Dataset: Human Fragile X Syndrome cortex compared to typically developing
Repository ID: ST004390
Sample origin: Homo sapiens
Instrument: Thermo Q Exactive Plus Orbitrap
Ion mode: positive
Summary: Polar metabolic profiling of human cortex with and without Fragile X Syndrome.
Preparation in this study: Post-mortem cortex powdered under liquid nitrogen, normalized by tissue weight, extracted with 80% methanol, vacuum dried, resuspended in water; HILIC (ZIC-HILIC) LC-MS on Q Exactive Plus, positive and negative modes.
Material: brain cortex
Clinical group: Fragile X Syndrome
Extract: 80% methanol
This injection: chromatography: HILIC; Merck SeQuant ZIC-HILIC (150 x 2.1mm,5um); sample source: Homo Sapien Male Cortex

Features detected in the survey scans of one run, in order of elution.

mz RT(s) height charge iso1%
190.082 463 1.6e5 - -
690.510 463 1.4e5 - -
349.117 463 1.2e5 - -
173.056 463 1.1e5 - -
140.131 463 9.9e4 - -
101.071 463 9.3e4 - -
256.139 463 9.2e4 - -
759.100 463 8.7e4 - -
387.134 463 8.4e4 - -
237.134 463 7.8e4 - -
314.084 464 4.7e5 - -
690.202 464 2.8e5 - -
203.139 464 2.7e5 - -
690.125 464 1.6e5 - -
395.132 464 1.2e5 - -
160.043 464 8.4e4 - -
240.142 464 6.5e4 - -
260.171 466 5.5e5 - -
210.097 466 4.9e5 - -
165.076 466 4.2e5 - -
147.065 466 3.7e5 - -
263.074 466 3.2e5 - -
111.044 466 2.5e5 - -
214.071 466 2.4e5 - -
304.086 466 2.1e5 - -
337.160 466 1.9e5 - -
690.431 466 1.8e5 - -
85.029 466 1.6e5 - -
83.050 466 1.5e5 - -
332.117 466 1.4e5 - -
815.509 466 1.3e5 - -
175.060 466 1.3e5 - -
355.170 466 1.1e5 - -
129.055 467 6.0e5 - -
332.095 467 5.2e5 - -
174.076 467 4.2e5 - -
129.139 467 3.7e5 - -
228.108 467 2.9e5 - -
128.071 467 1.9e5 - -
817.182 467 1.8e5 - -
157.049 467 1.2e5 - -
308.091 467 1.1e5 - -
105.111 469 5.4e5 - -
272.123 469 4.0e5 - -
758.957 469 2.8e5 - -
256.095 469 2.5e5 - -
747.800 469 1.7e5 - -
313.151 469 1.3e5 - -
448.174 470 4.2e5 - -
337.079 470 3.4e5 - -
146.081 470 1.1e5 - -
157.097 470 1.1e5 - -
251.123 471 5.5e5 - -
275.160 471 4.6e5 - -
219.134 471 1.7e5 - -
258.136 473 5.0e5 - -
258.132 474 3.6e5 - -
95.061 474 2.3e5 - -
469.197 476 2.9e5 - -
526.197 476 2.5e5 - -
269.095 477 4.7e5 - -
136.022 477 4.5e5 - -
283.110 480 4.9e5 - -
82.014 483 2.8e5 - -
87.079 487 6.3e5 - -
520.248 487 2.8e5 - -
123.041 488 6.0e5 - -
264.143 490 4.3e5 - -
651.316 490 3.4e5 - -
490.032 490 2.8e5 - -
72.056 491 3.7e5 - -
249.155 494 5.9e5 - -
135.084 497 4.7e5 - -
92.060 497 4.3e5 - -
115.064 498 3.1e5 - -
361.164 500 4.8e5 - -
132.043 500 3.1e5 - -
132.104 501 6.2e5 - -
152.032 503 4.1e5 - -
233.113 503 3.0e5 - -
666.130 504 6.3e5 - -
146.165 504 5.7e5 - -
185.032 504 1.8e5 - -
130.058 505 4.8e5 - -
186.106 505 4.5e5 - -
367.149 505 4.1e5 - -
85.029 507 4.5e5 - -
112.112 507 3.3e5 - -
141.139 507 2.0e5 - -
220.081 508 3.0e5 - -
667.134 508 2.0e5 - -
711.934 510 3.8e5 - -
112.040 510 3.3e5 - -
85.042 510 2.7e5 - -
84.042 511 3.5e5 - -
108.012 511 2.5e5 - -
95.013 511 2.2e5 - -
212.053 511 1.8e5 - -
278.124 514 3.0e5 - -
251.069 514 2.7e5 - -
288.119 515 3.2e5 - -
766.851 515 2.9e5 - -
301.186 515 1.3e5 - -
184.059 518 2.9e5 - -
233.059 518 2.8e5 - -
346.046 518 2.6e5 - -
184.181 518 2.4e5 - -
163.053 518 2.3e5 - -
235.129 518 2.0e5 - -
98.097 518 1.4e5 - -
227.114 520 5.8e5 - -
830.336 520 3.8e5 - -
102.092 520 1.6e5 - -
70.066 520 1.5e5 - -
237.164 520 1.5e5 - -
80.050 521 6.1e5 - -
179.048 522 5.4e5 - -
766.621 522 4.6e5 - -
148.054 522 4.1e5 - -
79.042 522 3.7e5 - -
513.138 522 2.4e5 - -
107.049 522 2.0e5 - -
523.146 522 1.6e5 - -
201.160 522 1.5e5 - -
185.110 524 3.7e5 - -
252.107 524 3.3e5 - -
340.027 524 1.9e5 - -
114.111 524 1.5e5 - -
310.095 525 2.4e5 - -
491.156 525 2.2e5 - -
128.071 525 1.9e5 - -
250.093 525 1.8e5 - -
261.108 527 4.0e5 - -
315.142 527 3.0e5 - -
423.074 527 1.9e5 - -
205.118 527 1.6e5 - -
129.102 527 1.5e5 - -
184.089 528 5.0e5 - -
184.055 528 4.8e5 - -
184.051 528 3.0e5 - -
184.154 528 2.9e5 - -
104.081 528 1.5e5 - -
421.110 530 3.4e5 - -
906.005 530 3.4e5 - -
830.838 530 2.4e5 - -
178.059 530 2.3e5 - -
395.160 530 2.2e5 - -
242.059 530 1.1e5 - -
766.697 531 6.2e5 - -
184.092 531 3.8e5 - -
166.063 531 3.1e5 - -
664.940 531 2.9e5 - -
427.106 532 4.8e5 - -
222.029 532 3.3e5 - -
148.069 532 3.3e5 - -
148.042 532 2.5e5 - -
425.198 532 2.2e5 - -
104.060 532 1.9e5 - -
179.126 532 1.9e5 - -
136.049 532 1.8e5 - -
381.102 532 1.5e5 - -
246.156 534 6.3e5 - -
712.007 534 4.9e5 - -
678.105 534 3.1e5 - -
320.037 534 1.9e5 - -
84.047 534 1.9e5 - -
766.775 535 6.1e5 - -
263.049 535 2.1e5 - -
170.093 535 1.5e5 - -
97.076 535 1.5e5 - -
211.056 535 1.4e5 - -
102.057 535 1.2e5 - -
184.098 537 6.0e5 - -
560.079 537 5.9e5 - -
149.057 537 4.8e5 - -
131.034 537 4.5e5 - -
70.029 537 4.5e5 - -
98.024 537 3.2e5 - -
453.100 537 2.3e5 - -
112.087 537 1.9e5 - -
74.098 537 1.3e5 - -
76.040 538 4.6e5 - -
830.588 538 3.7e5 - -
766.544 538 3.2e5 - -
195.003 538 3.1e5 - -
767.005 538 3.0e5 - -
906.280 538 2.5e5 - -
264.047 538 2.0e5 - -
302.134 538 1.8e5 - -
388.341 538 1.5e5 - -
148.065 539 6.2e5 - -
249.054 539 3.6e5 - -
664.540 539 2.8e5 - -
254.019 539 2.3e5 - -
706.364 539 2.2e5 - -
189.098 539 1.7e5 - -
204.226 539 1.4e5 - -
156.069 541 5.3e5 - -
305.182 541 4.7e5 - -
218.150 541 4.5e5 - -
285.119 541 3.9e5 - -
162.076 541 3.7e5 - -
276.166 541 3.7e5 - -
179.129 541 2.5e5 - -
149.066 541 2.3e5 - -
156.097 541 1.4e5 - -
116.107 541 1.3e5 - -
201.087 541 1.2e5 - -
221.113 541 1.1e5 - -
766.852 542 4.4e5 - -
70.066 542 3.2e5 - -
830.506 542 2.4e5 - -
114.055 542 2.2e5 - -
81.045 542 2.0e5 - -
336.140 542 1.2e5 - -
242.126 544 6.4e5 - -
711.935 544 5.4e5 - -
115.087 544 4.3e5 - -
452.217 544 3.7e5 - -
144.066 544 2.2e5 - -
243.109 544 2.0e5 - -
180.113 544 1.5e5 - -
220.019 544 1.4e5 - -
224.116 544 1.2e5 - -
284.171 544 1.1e5 - -
82.053 544 1.0e5 - -
712.149 545 5.5e5 - -
198.085 545 3.6e5 - -
219.097 545 2.7e5 - -
248.160 545 2.2e5 - -
111.056 545 2.1e5 - -
767.083 545 1.8e5 - -
98.097 545 1.7e5 - -
110.075 545 1.4e5 - -
269.211 545 9.8e4 - -
173.021 547 3.9e5 - -
111.069 547 2.6e5 - -
241.119 547 2.2e5 - -
767.162 547 2.0e5 - -
511.096 547 1.9e5 - -
219.134 547 1.6e5 - -
102.128 547 1.3e5 - -
156.071 548 4.1e5 - -
712.221 548 4.1e5 - -
112.051 548 3.2e5 - -
263.111 548 3.0e5 - -
712.436 548 2.0e5 - -
129.102 548 1.5e5 - -
102.092 548 1.5e5 - -
188.055 548 1.2e5 - -
664.673 549 3.8e5 - -
284.053 549 2.2e5 - -
249.063 549 1.1e5 - -
617.822 551 2.7e5 - -
136.062 551 2.1e5 - -
100.076 551 1.5e5 - -
182.165 551 9.7e4 - -
305.080 552 2.4e5 - -
310.113 552 1.6e5 - -
138.055 552 1.6e5 - -
249.108 552 1.3e5 - -
309.111 552 1.1e5 - -
280.162 552 9.2e4 - -
275.135 554 3.6e5 - -
204.087 554 2.4e5 - -
608.088 554 2.1e5 - -
101.060 554 1.0e5 - -
212.087 555 5.9e5 2 17
711.863 555 4.9e5 - -
205.082 555 3.1e5 - -
298.101 555 2.4e5 - -
270.100 555 2.0e5 - -
178.009 555 1.5e5 - -
664.474 555 1.2e5 - -
113.000 555 1.0e5 - -
190.082 555 9.9e4 - -
282.118 555 9.2e4 - -
89.071 555 8.0e4 - -
423.165 555 6.7e4 - -
198.076 557 3.3e5 - -
100.022 557 2.1e5 - -
233.126 557 2.0e5 - -
324.059 557 1.7e5 - -
297.034 557 1.6e5 - -
706.081 557 1.5e5 - -
200.201 557 1.2e5 - -
300.084 557 1.1e5 - -
87.100 557 7.1e4 - -
373.321 557 6.8e4 - -
126.103 558 2.2e5 - -
141.139 558 1.6e5 - -
314.075 558 1.2e5 - -
214.015 558 7.5e4 - -
346.047 558 6.5e4 - -
706.225 559 1.4e5 - -
109.076 559 1.2e5 - -
125.038 559 8.8e4 - -
210.196 559 8.6e4 - -
905.825 559 7.1e4 - -
185.111 561 4.2e5 - -
260.053 561 3.0e5 - -
215.154 561 2.3e5 - -
250.051 561 1.5e5 - -
282.035 561 1.0e5 - -
272.135 561 8.4e4 - -
303.177 562 3.6e5 - -
275.171 562 3.1e5 - -
234.077 562 2.3e5 - -
347.229 562 2.3e5 - -
263.013 562 2.1e5 - -
261.155 562 1.7e5 - -
711.792 562 1.5e5 - -
284.085 562 1.2e5 - -
159.149 564 6.4e5 - -
262.151 564 3.7e5 - -
617.948 564 2.8e5 - -
234.145 564 1.9e5 - -
363.187 564 1.5e5 - -
205.022 564 1.3e5 - -
830.673 564 1.3e5 - -
120.966 564 1.2e5 - -
185.990 564 1.0e5 - -
377.203 564 1.0e5 - -
213.048 564 8.2e4 - -
145.134 564 5.8e4 - -
137.046 565 4.4e5 - -
277.139 565 4.1e5 - -
767.007 565 2.4e5 - -
305.027 565 2.2e5 - -
204.134 565 2.1e5 - -
191.066 565 2.0e5 - -
305.145 565 1.0e5 - -
288.119 565 8.8e4 - -
383.105 565 8.2e4 - -
262.103 567 4.2e5 - -
618.198 567 2.4e5 - -
232.140 567 2.0e5 - -
343.012 567 1.5e5 - -
830.424 567 1.2e5 - -
176.067 568 4.8e5 - -
618.073 568 2.8e5 - -
148.072 568 2.6e5 - -
617.696 568 1.2e5 - -
424.064 568 1.1e5 - -
164.008 570 5.1e5 - -
220.004 570 2.4e5 - -
202.180 570 1.9e5 - -
830.590 570 1.6e5 - -
349.054 570 1.2e5 - -
173.128 570 9.3e4 - -
292.114 571 1.6e5 - -
191.103 571 1.5e5 - -
284.197 571 1.3e5 - -
422.978 571 1.2e5 - -
143.030 571 1.2e5 - -
384.115 571 9.1e4 - -
677.638 571 8.6e4 - -
330.129 571 7.8e4 - -
174.076 571 7.5e4 - -
142.086 571 6.3e4 - -
212.106 571 6.2e4 - -
125.071 571 6.0e4 - -
284.961 571 5.7e4 - -
187.071 573 1.5e5 - -
335.064 573 1.3e5 - -
118.123 573 9.5e4 - -
766.465 573 8.4e4 - -
205.086 573 8.2e4 - -
291.130 573 7.2e4 - -
107.071 573 7.2e4 - -
235.092 574 4.5e5 - -
299.970 574 1.5e5 - -
266.080 574 7.3e4 - -
398.129 574 7.2e4 - -
128.107 574 6.5e4 - -
230.102 575 5.7e5 1 11
545.986 575 1.0e5 - -
206.066 575 7.4e4 - -
344.085 577 4.5e5 - -
384.150 577 4.3e5 1 16
338.076 577 4.0e5 - -
593.059 577 2.2e5 - -
270.064 577 1.1e5 - -
293.098 577 9.7e4 - -
261.119 577 7.2e4 - -
117.102 577 7.1e4 - -
161.980 577 6.7e4 - -
502.945 578 1.7e5 - -
225.131 578 1.7e5 - -
379.936 578 1.2e5 - -
481.884 578 8.1e4 - -
158.951 578 7.6e4 - -
164.128 578 6.6e4 - -
241.154 578 6.3e4 - -
162.076 580 2.0e5 - -
161.128 580 7.1e4 - -
80.050 580 7.0e4 - -
159.100 580 6.3e4 - -
341.074 580 5.1e4 - -
459.902 581 2.5e5 - -
